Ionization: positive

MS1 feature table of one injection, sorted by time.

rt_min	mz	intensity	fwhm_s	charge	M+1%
3.28	695.242	1.3e2	4	1	37
3.28	396.153	1.2e2	5	-	-
3.28	533.173	1.1e2	2	-	-
3.28	253.462	8.8e1	3	-	-
3.28	170.101	7.7e1	5	-	-
3.28	1482.350	7.6e1	3	-	-
3.28	415.457	7.4e1	3	-	-
3.28	1457.325	7.0e1	3	-	-
3.28	1033.170	6.8e1	4	-	-
3.28	502.194	6.4e1	3	-	-
3.28	615.290	5.7e1	4	-	-
3.28	152.109	5.2e1	4	-	-
3.28	773.147	5.1e1	4	-	-
3.28	154.123	4.6e1	4	-	-
3.29	252.800	1.8e2	3	-	-
3.29	186.123	1.3e2	3	1	23
3.29	991.261	1.1e2	3	-	-
3.29	414.763	9.8e1	2	-	-
3.29	415.633	9.2e1	3	-	-
3.29	414.655	9.2e1	3	-	-
3.29	202.546	7.2e1	4	-	-
3.29	1435.325	5.1e1	4	1	57
3.29	134.098	5.1e1	4	-	-
3.29	656.173	4.6e1	3	-	-
3.30	1491.230	1.3e2	4	1	59
3.30	1411.278	1.2e2	4	-	-
3.30	866.225	8.3e1	4	-	-
3.30	202.475	7.0e1	4	-	-
3.30	256.109	5.6e1	4	-	-
3.30	1414.274	5.2e1	3	-	-
3.30	1368.218	5.1e1	3	-	-
3.30	449.069	4.9e1	6	-	-
3.30	1356.353	4.4e1	2	-	-
3.31	209.059	1.3e2	4	-	-
3.31	817.186	8.6e1	4	-	-
3.31	352.089	6.7e1	5	-	-
3.31	894.214	5.8e1	4	-	-
3.31	514.083	1.1e2	5	-	-
3.31	190.052	1.1e2	5	-	-
3.31	817.177	9.3e1	4	-	-
